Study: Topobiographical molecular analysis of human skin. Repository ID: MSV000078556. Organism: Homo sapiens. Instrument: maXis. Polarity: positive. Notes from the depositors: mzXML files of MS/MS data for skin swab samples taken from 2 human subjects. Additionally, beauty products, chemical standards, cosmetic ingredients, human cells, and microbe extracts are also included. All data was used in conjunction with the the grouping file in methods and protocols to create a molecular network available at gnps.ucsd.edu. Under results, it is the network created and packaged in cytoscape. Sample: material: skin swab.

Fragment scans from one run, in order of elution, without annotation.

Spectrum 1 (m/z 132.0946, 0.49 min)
top (60-100%): 103.055 113.025 130.049 | high (25-60%): 86.096 113.057 130.010

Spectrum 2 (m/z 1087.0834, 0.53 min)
top (60-100%): 922.006 | mid (5-25%): 155.026 167.089 453.945 455.535 503.134 504.050 504.943 573.974 597.998 657.217 716.989 735.597 747.225 752.522 789.984 792.067 815.061 839.581 860.069 878.492 921.909 922.217 923.008 924.005 933.195 944.007 | low (0-5%): 120.081 166.083 677.978

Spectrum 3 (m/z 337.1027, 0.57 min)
top (60-100%): 337.103 | mid (5-25%): 120.079 166.085 | low (0-5%): 114.101 138.063 143.987 149.057 150.059 153.030 157.050 173.016 185.038 191.082 195.069 199.071 204.067 205.056 215.133 217.071 228.008 232.012 233.071 239.005 239.103 246.982 270.115 277.070 279.032 291.061 292.223 319.106 319.170 322.128 325.656 330.153 335.211

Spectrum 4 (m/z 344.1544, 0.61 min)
top (60-100%): 163.074 | high (25-60%): 105.032 | mid (5-25%): 120.081 164.079 166.086 199.105 213.163 | low (0-5%): 115.054 127.076 143.117 149.052 163.105 178.060 188.074 192.070 199.051 223.132 249.089 303.200 342.115

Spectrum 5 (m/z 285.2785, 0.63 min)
top (60-100%): 285.276 | mid (5-25%): 113.033 113.059 120.083 121.090 127.035 129.085 153.091 156.073 157.085 158.086 166.085 167.089 169.928 179.091 187.170 188.074 189.087 194.988 195.046 200.072 219.055 223.206 225.107 231.062 243.002 243.929 253.043 265.035 265.142 266.143 268.034 269.217 270.164 283.105 283.199

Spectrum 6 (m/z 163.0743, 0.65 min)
top (60-100%): 120.080 | high (25-60%): 163.075 | mid (5-25%): 103.055 105.033 | low (0-5%): 127.074

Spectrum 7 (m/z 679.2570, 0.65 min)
top (60-100%): 365.135 | high (25-60%): 337.105 | mid (5-25%): 222.046 264.079 303.120 334.182 338.105 339.136 366.140 367.208 435.042 513.945 | low (0-5%): 216.977 235.002 253.992 328.140 383.158 403.099 474.189 490.004 515.176 532.512

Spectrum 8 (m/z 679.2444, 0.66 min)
top (60-100%): 365.134 | high (25-60%): 337.103 366.137 | mid (5-25%): 338.105 367.142 | low (0-5%): 313.125 336.089 339.108 363.181 506.964 527.222 540.174

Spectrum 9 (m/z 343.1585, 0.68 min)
top (60-100%): 163.074 | high (25-60%): 105.034 | mid (5-25%): 106.035 164.077 | low (0-5%): 107.048 213.158 279.035 340.712 341.028 341.169

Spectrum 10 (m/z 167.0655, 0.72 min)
top (60-100%): 120.080 | high (25-60%): 103.054 167.067 | mid (5-25%): 91.054 105.060 110.004 115.074 121.064 121.082 122.087 124.990 125.102 134.035 137.033 143.992 144.046 149.057 150.061 151.038 151.092 152.062 165.048 | low (0-5%): 102.970 104.054 107.048 108.052 123.050 125.987 126.982 139.981 143.041 143.972 149.076 149.961

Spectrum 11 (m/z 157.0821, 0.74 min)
top (60-100%): 157.084 | mid (5-25%): 109.103 137.025 141.089 146.036 155.033 155.107 | low (0-5%): 92.990 94.994 95.047 97.992 98.057 99.040 109.063 111.043 113.059 123.086 138.089 139.002 139.078 141.055 142.021 143.070 146.999 155.071

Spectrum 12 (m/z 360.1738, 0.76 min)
top (60-100%): 163.074 | high (25-60%): 105.033 | mid (5-25%): 164.078 181.049
